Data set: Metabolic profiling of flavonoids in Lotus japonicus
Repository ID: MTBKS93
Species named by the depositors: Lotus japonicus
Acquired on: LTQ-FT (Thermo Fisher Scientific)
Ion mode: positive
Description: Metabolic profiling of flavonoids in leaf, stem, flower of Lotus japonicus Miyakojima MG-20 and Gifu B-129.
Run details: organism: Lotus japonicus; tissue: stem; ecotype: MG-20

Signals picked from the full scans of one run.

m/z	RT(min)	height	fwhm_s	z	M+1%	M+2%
1127.6919	45.71	2.0e4	3	-	-	-
376.0379	45.73	6.6e4	23	-	-	-
754.3278	45.73	4.9e4	13	-	-	-
496.2387	45.73	4.2e4	13	-	-	-
266.2324	45.73	3.7e4	10	-	-	-
380.0321	45.73	2.1e4	17	-	-	-
719.2907	45.75	4.5e4	13	1	37	-
937.4786	45.75	2.0e4	12	-	-	-
562.8423	45.75	1.7e4	8	2	35	-
625.8011	45.75	1.6e4	19	1	32	-
235.1801	45.75	1.4e4	3	-	-	-
1253.6060	45.76	3.5e4	21	-	-	-
501.1940	45.76	1.5e4	11	-	-	-
1245.5893	45.78	4.3e4	10	-	-	-
755.3312	45.78	1.8e4	14	-	-	-
759.2832	45.78	1.7e4	14	-	-	-
271.1878	45.79	3.0e4	12	-	-	-
249.2058	45.82	4.2e4	6	-	-	-
266.2324	45.82	3.5e4	12	1	20	-
1246.5931	45.82	2.4e4	13	-	-	-
870.3597	45.86	1.8e4	15	1	40	-
304.6406	45.86	1.4e4	25	-	-	-
562.8425	45.89	1.8e4	8	-	-	-
814.9695	45.90	1.9e4	8	-	-	-
647.2705	45.90	2.0e4	10	-	-	-
1231.5734	45.92	1.6e4	11	-	-	-
249.2058	45.95	3.5e4	4	-	-	-
609.2684	45.95	1.9e4	18	-	-	-
1237.5831	45.95	1.6e4	19	-	-	-
1126.6445	45.96	3.0e4	4	-	-	-
1141.6579	46.01	2.2e4	73	-	-	-
378.0350	46.03	6.6e4	19	-	-	-
953.4735	46.04	6.7e4	17	-	-	-
271.1878	46.04	3.0e4	10	-	-	-
250.2081	46.05	3.9e4	3	-	-	-
266.2324	46.06	3.7e4	6	-	-	-
674.2965	46.06	2.7e4	14	-	-	-
249.2059	46.08	4.0e4	18	-	-	-
954.4768	46.08	4.0e4	14	-	-	-
551.8545	46.08	2.2e4	3	-	-	-
610.2722	46.10	6.8e4	4	-	-	-
1347.5849	46.12	2.9e4	11	1	83	33
777.4419	46.12	2.6e4	15	1	43	-
674.7977	46.12	1.6e4	9	-	-	-
650.2693	46.14	2.4e4	16	2	64	-
642.7886	46.14	2.3e4	16	-	-	-
630.7829	46.14	1.8e4	17	1	64	-
315.6469	46.14	1.8e4	16	-	-	-
630.7936	46.15	4.5e4	17	-	-	-
266.2324	46.15	4.2e4	4	-	-	-
631.2827	46.15	3.2e4	14	-	-	-
1099.5317	46.15	2.7e4	12	1	71	27
658.2554	46.15	2.2e4	11	-	-	-
1273.0769	46.15	1.4e4	13	-	-	-
1283.5662	46.17	4.2e4	19	1	62	-
315.6487	46.17	2.1e4	15	-	-	-
817.9885	46.17	1.5e4	80	-	-	-
207.1587	46.18	8.6e4	4	-	-	-
810.3954	46.18	8.5e4	4	-	-	-
1139.5985	46.18	4.4e4	5	-	-	-
1264.5936	46.18	3.5e4	17	1	23	-
452.1914	46.18	2.9e4	13	-	-	-
1115.5262	46.18	2.3e4	15	-	-	-
304.6407	46.20	1.4e4	8	-	-	-
1263.0777	46.21	6.2e4	3	-	-	-
814.9614	46.21	2.7e4	5	-	-	-
271.1878	46.22	2.8e4	5	-	-	-
642.2877	46.23	4.7e4	9	1	20	-
379.0382	46.24	3.8e4	3	-	-	-
435.1632	46.24	1.5e4	4	-	-	-
1101.6549	46.25	2.1e4	21	-	-	-
380.0328	46.26	6.9e4	3	-	-	-
379.0399	46.30	3.9e4	3	-	-	-
550.8485	46.33	1.9e4	72	-	-	-
235.1804	46.33	1.5e4	9	-	-	-
378.0349	46.34	6.0e4	8	-	-	-
380.0318	46.37	1.8e4	4	-	-	-
266.2323	46.39	4.1e4	4	-	-	-
562.8426	46.39	1.6e4	26	-	-	-
540.9464	46.42	1.4e4	14	-	-	-
1207.5735	46.44	3.5e4	12	-	-	-
624.2883	46.44	2.0e4	14	-	-	-
271.1877	46.45	2.9e4	5	-	-	-
304.6406	46.45	1.5e4	32	-	-	-
378.0348	46.47	6.8e4	3	-	-	-
553.1919	46.48	3.2e4	3	-	-	-
266.2324	46.48	4.0e4	5	-	-	-
1208.5768	46.50	2.2e4	13	-	-	-
943.5255	46.50	1.7e4	17	-	-	-
1247.5683	46.51	2.9e4	23	-	-	-
609.2684	46.51	2.1e4	32	-	-	-
378.0348	46.53	6.5e4	4	-	-	-
249.2059	46.53	4.2e4	16	-	-	-
1337.6364	46.53	2.9e4	14	1	75	-
540.9468	46.54	1.4e4	7	-	-	-
377.0382	46.55	4.1e4	2	-	-	-
1248.5712	46.56	1.8e4	22	-	-	-
235.1803	46.56	1.5e4	4	-	-	-
380.0320	46.57	6.4e4	3	-	-	-
1139.6507	46.58	5.3e4	370	-	-	-
378.0349	46.59	6.6e4	6	-	-	-
1105.5779	46.61	2.4e4	13	-	-	-
266.2324	46.62	3.9e4	6	-	-	-
271.1878	46.62	2.7e4	9	-	-	-
1119.5554	46.63	3.3e4	4	-	-	-
249.2059	46.64	4.1e4	9	-	-	-
673.2839	46.64	2.5e4	11	-	-	-
1106.5817	46.64	1.7e4	9	-	-	-
375.2266	46.65	1.4e4	4	-	-	-
810.3926	46.69	1.6e4	28	-	-	-
405.2077	46.69	1.3e4	20	2	30	-
378.0349	46.72	6.2e4	7	-	-	-
1193.5577	46.72	1.5e4	12	-	-	-
266.2324	46.75	3.9e4	8	-	-	-
235.1803	46.75	1.6e4	11	-	-	-
379.0382	46.76	3.7e4	3	-	-	-
609.2683	46.76	2.1e4	13	-	-	-
377.0413	46.78	1.4e4	22	-	-	-
814.9597	46.82	1.9e4	5	-	-	-
562.8429	46.83	1.8e4	28	-	-	-
1126.6492	46.90	4.4e4	4	-	-	-
540.6121	46.92	1.5e4	8	-	-	-
304.6404	46.92	1.5e4	8	-	-	-
266.2324	46.94	3.9e4	9	-	-	-
611.2880	46.95	2.2e4	17	-	-	-
562.8426	46.95	1.7e4	9	-	-	-
249.2059	46.98	3.7e4	12	-	-	-
272.1930	46.99	2.8e4	5	-	-	-
810.3929	47.03	1.6e4	9	-	-	-
271.1878	47.05	3.0e4	16	-	-	-
405.2077	47.05	1.4e4	19	-	-	-
810.3747	47.05	8.1e4	4	-	-	-
378.0348	47.06	6.7e4	4	-	-	-
610.2672	47.07	6.3e4	4	-	-	-
562.8424	47.08	1.7e4	7	-	-	-
266.2324	47.09	3.8e4	9	-	-	-
1102.6590	47.11	1.7e4	6	-	-	-
666.3331	47.11	1.4e4	11	-	-	-
376.0380	47.12	7.2e4	104	-	-	-
304.6405	47.12	1.5e4	16	-	-	-
1139.6041	47.13	4.5e4	4	1	56	-
249.2058	47.14	3.9e4	3	-	-	-
266.2324	47.16	4.1e4	7	1	13	-
818.4102	47.16	2.0e4	6	-	-	-
480.9836	47.16	1.6e4	4	-	-	-
1120.5642	47.18	2.1e4	2	-	-	-
570.3229	47.18	1.6e4	3	-	-	-
563.1027	47.21	4.6e4	11	-	-	-
249.2059	47.23	3.3e4	8	1	23	-
989.3429	47.25	5.2e4	13	1	45	-
1025.3838	47.25	2.0e4	12	1	32	-
1029.3354	47.27	1.4e4	9	1	54	-
1024.3803	47.29	3.2e4	12	-	-	-
378.0350	47.30	6.7e4	14	-	-	-
235.1802	47.30	1.5e4	4	-	-	-
266.2324	47.31	3.8e4	10	-	-	-
610.2699	47.34	7.1e4	5	-	-	-
550.8483	47.34	2.0e4	31	-	-	-
480.9822	47.40	1.9e4	3	-	-	-
562.8424	47.42	1.9e4	20	-	-	-
271.1878	47.44	2.8e4	6	-	-	-
550.8481	47.44	2.0e4	18	-	-	-
379.0398	47.48	3.9e4	3	-	-	-
378.0349	47.50	6.5e4	10	-	-	-
249.2059	47.50	3.9e4	10	-	-	-
380.0340	47.51	6.7e4	3	-	-	-
1126.6865	47.52	7.2e4	316	-	-	-
271.1877	47.55	2.8e4	8	-	-	-
771.4002	47.55	1.5e4	10	1	38	-
304.6405	47.56	1.5e4	11	-	-	-
374.5646	47.56	1.4e4	150	-	-	-
266.2324	47.58	4.0e4	11	-	-	-
1006.3909	47.59	2.2e4	11	-	-	-
971.3533	47.61	1.7e4	13	-	-	-
854.4372	47.61	1.5e4	12	-	-	-
235.1803	47.63	1.4e4	7	-	-	-
559.8635	47.64	1.4e4	50	-	-	-
540.9467	47.64	1.3e4	14	-	-	-
304.6401	47.66	1.5e4	4	-	-	-
378.0349	47.67	6.5e4	20	-	-	-
249.2058	47.67	3.8e4	15	-	-	-
304.6405	47.70	1.5e4	5	-	-	-
811.3959	47.71	5.8e4	5	-	-	-
550.8480	47.80	2.1e4	13	-	-	-
607.2147	47.81	1.5e4	17	-	-	-
235.1803	47.83	1.8e4	13	-	-	-
304.6404	47.84	1.4e4	13	2	41	-
249.2059	47.86	4.3e4	12	-	-	-
480.9795	47.87	1.4e4	5	-	-	-
805.2908	47.88	1.6e4	15	1	63	-
674.1292	47.89	1.5e4	19	-	-	-
562.8429	47.89	1.9e4	40	-	-	-
235.1802	47.89	1.6e4	3	-	-	-
814.9610	47.90	2.2e4	4	-	-	-
610.2674	47.92	6.9e4	5	-	-	-
649.2864	47.94	1.5e4	11	-	-	-
378.0348	47.97	6.2e4	4	-	-	-
266.2324	47.99	3.9e4	22	-	-	-
814.9646	48.01	1.6e4	5	-	-	-
271.1878	48.02	2.7e4	13	-	-	-
